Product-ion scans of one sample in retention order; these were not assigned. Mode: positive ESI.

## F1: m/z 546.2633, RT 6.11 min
(104.054 81),(120.079 25),(129.105 28),(130.050 16),(136.074 61),(157.066 17),(159.091 14),(173.117 16),(181.101 28),(183.149 100),(201.108 36),(205.091 19),(205.116 22),(211.144 100),(217.134 25),(218.140 16),(226.155 36),(229.101 32),(231.154 15),(240.175 17),(245.109 15),(245.142 19),(249.104 15),(294.189 14),(318.183 30),(324.191 15),(333.066 18),(342.185 44),(353.653 15),(373.659 14),(397.950 14),(409.668 14),(415.234 25),(443.161 19),(450.885 16),(538.630 16)

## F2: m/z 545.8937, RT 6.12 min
(104.053 100),(120.083 10),(148.058 30),(201.106 13),(213.119 8),(217.129 21),(229.109 15),(231.092 9),(245.120 12),(249.106 31),(263.162 8),(318.185 9),(342.185 35),(343.191 15),(377.162 8),(398.912 7),(402.685 10),(415.258 11),(428.281 9),(436.662 17),(453.527 7),(466.763 9),(490.887 7),(496.219 11),(496.422 8),(499.231 8),(502.209 14),(502.562 17),(502.936 8),(503.222 12),(509.901 8),(526.812 8),(540.601 10),(545.894 24)

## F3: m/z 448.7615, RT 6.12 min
(101.067 19),(101.101 13),(102.059 15),(116.072 100),(120.078 36),(126.053 12),(136.075 17),(171.148 92),(181.072 12),(197.125 13),(199.140 27),(207.045 14),(217.140 14),(225.037 14),(226.115 19),(227.101 41),(228.105 20),(238.132 13),(244.122 14),(245.121 34),(278.162 14),(300.186 12),(316.911 13),(319.348 13),(320.985 12),(342.177 38),(343.019 14),(346.079 13),(358.210 15),(358.237 13),(360.824 13),(375.254 14),(376.377 13),(376.894 14),(379.772 13),(392.794 15)

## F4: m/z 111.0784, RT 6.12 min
(95.953 8),(97.932 7),(97.956 4),(98.008 3),(98.933 2),(98.961 6),(99.947 100),(100.946 13),(104.962 3)

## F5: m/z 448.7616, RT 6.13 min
(101.068 24),(116.071 100),(117.071 12),(117.082 15),(120.081 15),(129.063 14),(171.147 66),(172.153 21),(183.136 11),(183.155 15),(195.102 12),(199.140 22),(212.145 12),(217.122 9),(217.156 10),(226.121 13),(227.106 22),(228.106 10),(287.296 9),(338.131 10),(339.192 10),(340.036 9),(342.192 38),(343.192 12),(344.173 9),(344.198 11),(345.833 10),(348.192 10),(356.045 10),(361.029 9),(381.212 9),(382.841 9),(411.441 9),(427.287 14),(430.160 11),(435.702 11)

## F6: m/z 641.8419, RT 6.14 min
(101.072 23),(102.057 47),(120.093 24),(132.101 72),(183.144 20),(200.142 64),(211.147 38),(213.121 29),(215.139 24),(217.086 38),(228.131 34),(245.080 44),(245.126 60),(245.182 64),(341.170 27),(346.165 23),(359.119 42),(359.223 33),(427.183 24),(445.245 26),(454.222 41),(462.735 30),(463.237 22),(468.235 29),(472.204 57),(519.759 39),(522.027 21),(540.316 22),(567.306 100),(568.326 33),(572.286 21),(576.299 53),(576.796 36),(577.298 22),(586.250 32),(595.305 24)

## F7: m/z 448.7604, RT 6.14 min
(101.070 23),(113.096 6),(116.030 5),(116.070 100),(117.075 13),(120.079 24),(132.100 7),(136.075 5),(171.151 60),(172.153 8),(199.143 42),(200.143 6),(211.141 6),(214.133 7),(226.122 18),(227.106 28),(228.102 9),(242.153 7),(245.121 13),(292.022 5),(292.164 8),(294.179 5),(314.180 9),(315.178 5),(342.178 31),(343.178 5),(358.221 5),(359.222 7),(360.020 5),(361.098 5),(388.357 6),(404.233 6),(425.192 7),(425.247 5),(427.275 18),(428.278 16)

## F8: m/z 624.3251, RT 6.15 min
(110.070 5),(116.071 100),(117.075 10),(148.059 5),(183.147 8),(187.143 11),(189.086 5),(211.150 16),(211.174 4),(212.145 4),(213.124 7),(217.083 38),(218.081 6),(229.113 6),(231.093 6),(244.132 14),(245.105 4),(316.161 8),(316.196 4),(326.217 4),(326.241 5),(356.125 5),(393.197 6),(405.694 6),(458.756 6),(461.729 13),(501.273 6),(510.253 7),(510.327 5),(510.778 5),(552.799 7),(571.056 4),(582.264 4),(607.340 6),(622.012 13),(622.058 14)

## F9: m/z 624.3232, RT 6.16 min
(106.056 7),(116.070 100),(117.076 12),(141.082 4),(169.138 6),(171.071 5),(187.153 9),(189.097 12),(211.151 10),(213.130 7),(215.134 8),(217.081 34),(217.146 4),(218.085 4),(229.156 9),(288.158 9),(316.152 9),(317.154 6),(326.203 5),(421.133 4),(442.233 5),(461.735 8),(476.254 4),(479.295 5),(510.288 6),(520.927 4),(541.885 5),(552.804 10),(553.296 5),(566.801 8),(569.199 6),(592.369 4),(605.818 5),(607.327 5),(622.020 11),(622.057 12)

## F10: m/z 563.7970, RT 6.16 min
(102.052 8),(120.081 9),(121.086 5),(147.076 11),(181.088 5),(183.148 18),(211.146 15),(212.121 6),(213.134 5),(218.142 6),(227.101 6),(244.133 51),(245.121 13),(246.133 7),(280.161 7),(296.155 20),(334.161 5),(340.231 5),(341.180 100),(342.183 20),(343.188 6),(393.720 7),(395.223 12),(409.261 6),(426.809 5),(431.218 5),(431.873 8),(442.228 5),(474.208 7),(476.886 7),(490.309 6),(508.301 16),(526.209 6),(526.264 6),(526.326 5),(554.240 6)

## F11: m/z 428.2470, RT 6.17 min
(110.076 16),(120.081 18),(129.106 20),(136.078 32),(177.124 16),(185.112 16),(197.124 39),(199.140 24),(225.171 15),(236.139 15),(263.138 100),(264.143 26),(296.241 17),(297.192 53),(298.175 39),(307.326 17),(309.691 16),(311.279 18),(317.808 17),(331.945 24),(334.050 17),(342.138 17),(354.254 19),(360.188 53),(360.220 17),(360.685 19),(383.768 16),(393.665 21),(395.223 16),(395.270 23),(396.234 18),(397.245 87),(397.299 16),(398.244 33),(410.864 19),(425.248 17)

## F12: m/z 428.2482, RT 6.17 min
(110.074 16),(116.078 15),(120.080 15),(126.054 25),(136.075 16),(167.115 15),(169.131 24),(184.137 20),(185.129 29),(197.127 67),(199.104 54),(201.127 17),(203.127 50),(227.112 17),(263.134 88),(264.142 16),(280.162 20),(296.198 47),(298.170 100),(311.130 15),(340.056 16),(357.746 15),(360.197 67),(360.969 15),(361.200 26),(364.034 16),(364.124 15),(369.250 24),(379.240 28),(393.257 15),(395.232 17),(395.269 32),(396.267 18),(397.243 93),(398.243 20),(401.693 15)

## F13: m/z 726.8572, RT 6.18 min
(101.069 14),(104.052 22),(120.082 19),(201.104 10),(201.127 15),(213.121 30),(216.098 12),(217.135 42),(229.101 18),(245.132 42),(246.130 21),(267.139 22),(298.145 11),(309.234 11),(339.222 10),(341.175 22),(342.160 15),(342.225 9),(346.177 13),(364.188 100),(376.177 26),(377.204 10),(428.205 9),(442.713 10),(516.801 10),(545.785 18),(574.214 10),(593.790 21),(593.830 21),(607.866 10),(612.800 9),(612.845 11),(651.567 10),(653.319 13),(667.349 10),(668.352 11)

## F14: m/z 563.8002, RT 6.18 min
(98.056 6),(120.079 22),(126.057 6),(147.072 12),(181.106 8),(183.148 18),(211.140 13),(212.141 10),(217.133 13),(244.131 41),(245.120 10),(261.959 7),(263.139 6),(270.179 7),(272.186 7),(296.162 9),(341.180 100),(341.251 6),(342.178 31),(343.181 10),(359.170 7),(361.811 8),(365.237 6),(391.234 6),(395.231 9),(399.221 6),(405.865 6),(452.335 6),(455.026 6),(458.299 7),(493.325 6),(500.105 6),(505.094 6),(508.329 8),(514.585 8),(522.693 6)

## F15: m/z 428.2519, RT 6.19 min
(110.069 11),(139.109 14),(169.133 14),(171.110 18),(183.102 14),(185.117 30),(187.000 11),(197.125 11),(199.113 17),(201.126 19),(203.127 40),(221.114 14),(263.137 100),(264.143 18),(264.171 17),(280.169 13),(291.994 11),(296.167 20),(296.194 31),(297.204 16),(298.180 37),(299.175 20),(320.232 13),(322.873 12),(326.831 12),(345.673 15),(360.193 56),(371.965 16),(372.215 11),(376.239 15),(386.103 15),(394.214 12),(395.252 28),(397.248 83),(398.246 19),(425.673 14)

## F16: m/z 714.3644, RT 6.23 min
(104.053 7),(147.071 5),(201.117 5),(212.095 8),(212.122 4),(213.120 14),(216.096 5),(217.090 6),(221.092 4),(227.102 5),(227.117 5),(229.153 12),(244.128 100),(245.131 18),(246.131 8),(304.168 5),(323.166 7),(357.227 9),(360.736 7),(376.158 6),(410.202 5),(481.651 5),(516.422 5),(531.262 6),(533.288 5),(533.397 5),(546.771 4),(553.634 5),(575.293 7),(578.322 6),(586.215 5),(620.862 4),(621.431 6),(625.219 5),(656.848 5),(714.374 4)

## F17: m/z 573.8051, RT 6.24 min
(104.050 28),(116.071 100),(120.082 19),(183.153 12),(187.110 33),(195.111 16),(212.148 14),(215.105 24),(229.151 16),(244.142 17),(245.118 29),(245.130 33),(326.196 15),(328.186 17),(328.680 22),(329.175 15),(341.179 41),(341.209 19),(342.176 21),(351.686 14),(367.238 19),(394.256 15),(460.745 13),(493.809 15),(494.140 12),(496.307 13),(500.088 12),(518.275 12),(519.908 16),(530.776 16),(534.938 12),(540.300 13),(543.798 12),(550.905 13),(562.273 12),(571.275 12)

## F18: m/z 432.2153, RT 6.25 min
(99.987 7),(102.054 8),(103.053 6),(104.055 6),(116.073 9),(120.082 100),(130.079 5),(136.079 6),(141.098 6),(169.106 6),(175.079 6),(183.150 15),(187.145 6),(207.032 6),(211.145 7),(221.091 11),(223.108 32),(227.100 10),(244.133 6),(245.124 6),(246.143 6),(298.176 7),(311.970 6),(316.172 7),(319.835 7),(326.184 8),(327.169 7),(337.743 6),(339.874 5),(374.186 6),(397.216 8),(406.987 6),(407.302 9),(413.213 8),(415.292 7),(421.373 6)

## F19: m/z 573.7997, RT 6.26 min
(116.069 100),(120.078 27),(120.092 30),(131.131 19),(136.075 44),(169.135 21),(183.145 32),(187.107 67),(197.122 31),(199.107 17),(209.083 18),(211.146 19),(213.135 18),(215.100 32),(217.138 28),(244.127 46),(245.127 41),(251.164 20),(261.128 18),(269.066 18),(299.178 18),(315.159 19),(328.212 18),(341.180 33),(344.140 17),(349.201 21),(388.294 16),(414.149 17),(419.733 16),(422.250 18),(447.145 18),(458.182 17),(458.216 20),(514.081 18),(514.295 17),(571.282 18)

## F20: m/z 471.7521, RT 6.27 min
(101.070 39),(120.084 19),(121.079 13),(159.091 30),(161.110 12),(172.100 14),(188.073 100),(200.165 15),(205.096 60),(229.159 17),(235.147 13),(256.125 32),(269.150 15),(270.131 26),(273.166 18),(284.137 12),(294.136 12),(305.677 12),(313.182 18),(315.142 19),(316.131 16),(322.140 11),(333.150 20),(335.157 12),(335.353 12),(356.192 16),(380.830 15),(384.186 69),(385.189 24),(387.774 12),(399.660 27),(400.668 14),(410.235 17),(419.862 17),(442.187 13),(469.287 14)

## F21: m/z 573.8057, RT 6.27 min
(116.071 100),(117.071 16),(120.082 13),(147.071 13),(159.089 11),(169.134 17),(183.150 11),(187.108 60),(188.108 15),(197.128 13),(211.148 16),(213.120 17),(215.099 20),(215.131 14),(226.090 16),(227.113 16),(229.171 19),(244.125 17),(244.163 11),(245.111 15),(245.134 16),(328.103 11),(328.174 11),(342.166 11),(383.181 13),(411.709 14),(424.115 11),(451.733 13),(458.314 11),(459.764 11),(485.162 11),(488.170 12),(489.885 11),(505.019 11),(525.564 11),(542.219 13)

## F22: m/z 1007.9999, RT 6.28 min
(104.055 19),(126.059 8),(205.096 11),(211.145 41),(212.145 10),(233.117 10),(244.101 12),(245.093 9),(262.096 19),(318.173 8),(325.188 20),(325.278 9),(327.199 9),(341.182 21),(342.167 10),(415.235 100),(416.243 57),(507.330 16),(531.302 13),(535.320 38),(587.278 10),(703.006 9),(783.332 10),(795.553 14),(800.906 9),(801.867 10),(832.840 10),(854.177 10),(902.420 11),(905.293 11),(905.482 11),(905.543 8),(932.457 8),(991.234 12),(997.977 10),(1008.006 87)

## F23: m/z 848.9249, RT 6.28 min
(104.055 2),(120.081 3),(169.134 3),(212.101 5),(213.130 4),(217.132 3),(244.129 19),(245.132 11),(253.130 3),(316.680 3),(324.160 3),(341.180 100),(341.257 3),(342.177 22),(343.191 4),(350.180 6),(351.174 2),(474.202 3),(488.267 7),(489.234 3),(490.248 3),(496.263 2),(527.278 3),(531.288 4),(605.307 3),(616.274 2),(654.718 2),(669.854 3),(674.632 4),(679.347 3),(681.167 3),(684.370 9),(685.351 4),(686.365 2),(719.341 2),(781.223 3)

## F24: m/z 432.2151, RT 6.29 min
(116.071 18),(120.081 100),(122.085 7),(137.109 7),(141.105 7),(169.096 9),(169.136 10),(185.135 7),(189.124 7),(197.134 12),(197.991 8),(207.122 7),(212.085 7),(223.104 12),(223.144 7),(227.100 15),(270.303 8),(280.172 7),(283.225 7),(288.158 7),(298.182 12),(301.165 8),(316.163 14),(324.164 7),(326.193 9),(330.078 7),(355.377 7),(356.063 7),(359.892 8),(360.304 7),(362.727 7),(373.189 8),(402.185 10),(407.326 7),(414.733 10),(428.709 7)

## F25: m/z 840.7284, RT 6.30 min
(116.069 19),(120.082 65),(133.061 100),(197.127 16),(212.104 36),(216.100 17),(230.106 29),(244.097 38),(262.103 45),(288.154 16),(331.159 21),(349.133 24),(355.187 13),(406.159 48),(422.236 46),(479.272 15),(489.738 13),(516.210 14),(523.766 26),(524.271 18),(534.232 28),(534.277 14),(535.220 14),(572.306 13),(606.794 18),(616.289 48),(617.357 14),(647.300 14),(680.843 24),(681.359 13),(695.326 21),(699.684 16),(827.344 20),(827.404 53),(827.488 31),(828.402 35)

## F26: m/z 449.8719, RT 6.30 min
(116.073 8),(120.080 7),(156.082 5),(169.135 7),(170.128 7),(214.142 6),(223.062 6),(245.125 12),(329.135 5),(342.035 7),(344.199 6),(347.347 6),(348.159 6),(361.831 5),(365.845 5),(382.813 5),(384.822 7),(386.861 6),(390.178 5),(401.269 5),(406.722 5),(407.230 7),(411.902 6),(414.480 7),(417.176 6),(423.414 7),(424.826 6),(430.186 5),(440.882 7),(443.875 7),(444.203 12),(444.536 16),(444.870 6),(449.875 100)

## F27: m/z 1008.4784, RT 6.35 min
(126.064 9),(183.150 15),(203.105 7),(205.097 14),(211.140 24),(212.100 11),(212.147 7),(229.152 20),(230.124 8),(325.183 34),(341.186 8),(415.239 100),(416.226 11),(416.249 19),(417.254 11),(422.221 8),(428.917 7),(507.342 7),(535.325 11),(546.275 25),(573.190 7),(574.189 7),(605.374 8),(679.373 7),(754.887 8),(805.717 9),(814.496 10),(826.170 8),(833.828 7),(849.376 8),(863.382 8),(902.915 10),(905.984 8),(906.453 10),(1005.541 7),(1008.492 94)

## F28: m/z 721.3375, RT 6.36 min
(102.057 32),(104.056 37),(116.070 26),(120.079 35),(132.102 25),(159.082 24),(176.959 30),(197.126 26),(203.081 32),(213.131 29),(226.117 44),(353.151 32),(393.208 27),(394.197 25),(411.227 32),(474.922 25),(486.801 29),(504.789 26),(528.794 25),(530.527 28),(554.815 35),(558.276 36),(565.785 26),(569.259 40),(574.451 27),(608.745 25),(640.911 29),(644.308 26),(646.552 30),(672.856 34),(699.346 100),(699.841 25),(712.314 59),(712.401 35),(712.851 67),(719.383 45)

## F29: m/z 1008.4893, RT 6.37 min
(205.114 7),(211.142 14),(212.110 15),(213.106 9),(229.155 47),(230.113 10),(298.129 9),(318.177 7),(325.186 26),(326.192 10),(341.186 11),(393.208 8),(415.232 100),(416.243 22),(422.243 12),(462.309 8),(494.222 9),(535.339 13),(607.259 8),(640.367 22),(641.391 7),(689.877 11),(729.437 8),(751.147 8),(787.396 10),(789.677 8),(795.448 9),(805.473 8),(821.138 8),(838.703 9),(857.907 8),(892.528 8),(905.953 13),(906.964 11),(929.133 11),(1008.485 74)

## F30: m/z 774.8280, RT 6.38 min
(104.053 6),(120.083 18),(183.145 6),(188.080 6),(213.130 6),(221.096 6),(229.153 100),(230.117 40),(230.158 13),(244.140 7),(245.122 8),(340.657 7),(341.180 16),(342.164 10),(360.189 9),(389.175 8),(415.210 5),(497.216 10),(534.239 5),(549.734 7),(566.243 5),(583.423 5),(590.919 5),(607.761 6),(611.190 7),(650.179 6),(650.844 5),(680.295 8),(682.288 6),(726.682 8),(734.047 5),(744.316 5),(757.000 5),(759.204 9),(770.858 5),(772.451 5)

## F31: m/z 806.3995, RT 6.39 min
(102.053 22),(116.070 16),(120.080 34),(141.100 16),(166.084 15),(169.096 50),(199.107 18),(227.103 87),(228.109 20),(233.144 24),(245.122 33),(265.149 20),(270.159 14),(298.179 28),(316.178 27),(316.220 16),(326.168 100),(327.172 35),(341.185 22),(357.188 14),(374.189 16),(397.237 20),(414.231 16),(445.275 15),(472.270 17),(473.246 16),(491.250 95),(491.338 17),(492.255 41),(493.253 19),(514.257 15),(542.272 24),(613.331 18),(638.332 31),(641.347 18),(806.405 30)

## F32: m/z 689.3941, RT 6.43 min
(116.067 13),(136.086 13),(139.104 12),(148.060 12),(185.160 14),(212.105 19),(227.100 19),(229.153 100),(244.129 13),(245.129 12),(280.163 30),(298.194 12),(310.219 13),(326.178 20),(329.170 16),(338.136 14),(385.219 12),(409.205 25),(421.248 16),(437.215 35),(439.254 15),(444.255 14),(496.287 13),(503.740 14),(506.725 12),(527.303 13),(542.251 14),(553.989 14),(568.331 16),(568.856 12),(574.603 17),(596.891 13),(603.371 13),(603.923 14),(608.224 12),(659.233 15)

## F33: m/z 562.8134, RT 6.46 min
(101.069 20),(106.052 32),(118.087 39),(120.085 25),(153.102 46),(171.148 100),(183.146 74),(199.107 43),(199.143 44),(200.156 29),(201.107 81),(205.095 27),(211.142 27),(211.168 37),(216.098 29),(217.084 33),(227.102 85),(228.122 20),(229.112 46),(245.113 35),(247.121 19),(292.165 54),(296.196 24),(326.174 28),(342.184 45),(344.190 69),(373.111 41),(405.206 32),(415.718 22),(425.128 22),(428.226 21),(431.221 23),(472.318 32),(489.762 22),(516.128 25),(536.276 20)

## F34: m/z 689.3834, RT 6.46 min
(116.068 14),(120.079 14),(126.058 11),(197.130 11),(201.121 12),(210.093 11),(211.139 22),(213.102 11),(227.098 12),(229.155 100),(230.155 14),(245.112 21),(280.169 22),(308.165 19),(326.173 24),(363.181 11),(365.241 14),(382.217 15),(410.212 17),(411.375 13),(437.203 24),(438.211 12),(478.260 18),(482.178 13),(551.668 16),(566.840 14),(568.340 15),(568.856 21),(581.503 12),(589.836 13),(591.329 19),(599.403 11),(605.279 16),(609.552 12),(617.387 11),(689.387 34)

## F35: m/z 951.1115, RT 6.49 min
(175.089 14),(183.148 22),(203.084 100),(204.093 8),(205.096 18),(211.144 13),(213.127 18),(216.097 9),(221.091 35),(222.103 9),(229.151 9),(235.156 9),(263.147 7),(274.098 7),(288.115 9),(341.149 8),(341.185 18),(342.171 10),(413.205 11),(415.250 26),(416.240 8),(431.237 44),(432.242 18),(446.189 8),(472.209 11),(562.261 7),(569.778 7),(573.305 8),(710.185 9),(761.563 10),(791.012 9),(795.386 8),(800.852 8),(853.423 8),(875.599 8),(934.491 9)

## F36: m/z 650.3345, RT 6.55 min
(104.050 6),(116.070 100),(117.077 13),(120.082 8),(148.063 12),(183.161 8),(203.090 8),(211.157 6),(229.159 8),(230.116 13),(233.130 9),(244.133 9),(245.153 8),(299.121 7),(344.696 6),(360.204 6),(406.444 6),(408.945 6),(418.092 7),(428.283 6),(456.440 6),(479.246 6),(488.874 6),(500.870 6),(512.983 9),(524.660 7),(527.249 9),(536.779 8),(549.411 6),(579.125 6),(579.440 6),(590.513 9),(593.526 6),(594.383 6),(598.264 6),(604.163 6)

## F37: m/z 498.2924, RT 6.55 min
(101.071 22),(116.071 100),(120.082 15),(129.067 10),(155.109 9),(171.152 21),(173.131 10),(183.145 7),(187.139 10),(199.145 44),(211.158 10),(213.123 91),(213.158 9),(226.116 12),(227.095 8),(249.085 8),(296.161 8),(296.203 10),(298.206 23),(299.228 9),(306.113 7),(314.186 10),(342.180 10),(343.173 12),(376.814 9),(391.223 8),(391.861 8),(396.234 12),(409.192 8),(417.036 8),(427.278 10),(431.227 8),(441.227 8),(455.262 21),(472.303 9),(486.276 13)

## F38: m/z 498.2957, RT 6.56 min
(101.069 28),(116.070 100),(117.077 20),(120.079 30),(171.149 39),(188.149 10),(197.128 12),(199.146 67),(211.165 11),(213.122 68),(226.121 17),(227.101 33),(228.095 10),(242.152 19),(244.122 15),(245.137 11),(292.163 15),(298.219 21),(306.183 13),(314.210 17),(317.041 10),(341.734 13),(342.174 32),(343.186 13),(344.183 10),(376.729 13),(386.859 11),(413.910 15),(418.246 10),(439.944 10),(441.075 14),(441.232 10),(444.231 11),(455.278 23),(456.266 11),(493.339 10)

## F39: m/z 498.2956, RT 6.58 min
(101.071 15),(116.071 100),(117.072 7),(120.079 19),(169.129 6),(171.150 16),(187.149 12),(197.125 7),(199.146 66),(200.147 20),(212.146 11),(213.126 20),(214.131 9),(226.121 8),(227.107 21),(242.141 6),(245.137 8),(298.208 19),(314.187 9),(320.191 5),(320.698 5),(340.187 5),(342.185 19),(343.183 7),(358.219 10),(359.218 8),(396.278 10),(424.704 7),(427.264 12),(440.287 8),(441.245 10),(455.268 27),(456.262 6),(472.338 6),(486.295 7),(492.314 7)

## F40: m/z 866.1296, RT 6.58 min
(116.069 7),(120.079 21),(188.070 8),(197.050 7),(197.134 14),(229.154 100),(230.156 11),(244.128 7),(341.183 14),(410.195 8),(421.722 9),(430.724 7),(474.870 7),(488.228 7),(523.753 19),(524.266 23),(524.748 6),(534.218 10),(575.329 6),(597.965 8),(606.801 6),(607.321 9),(615.794 13),(651.024 6),(656.268 9),(680.867 9),(685.406 9),(689.824 7),(698.042 7),(732.847 9),(763.365 7),(800.355 11),(804.102 7),(806.025 10),(807.002 13),(863.730 8)

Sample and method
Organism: Penicillium solitum
Acquired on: compact
Study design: Wild type and laeA regulator mutant Penicillium solitum were grown on cheese curd agar and extracted with acetonitrile. The design compares the secondary metabolite profiles of the mutant with wild type, with an uninoculated agar control.
Preparation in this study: Cultures grown on Cheese Curd Agar, extracted with acetonitrile, analysed by LC-MS/MS on a Bruker compact instrument.
Method: LC-MS/MS, Bruker compact
Medium: Cheese Curd Agar
Extract: acetonitrile
Genotype: laeA knockout
Study: 20200304 WT laeA P.solitum extracts
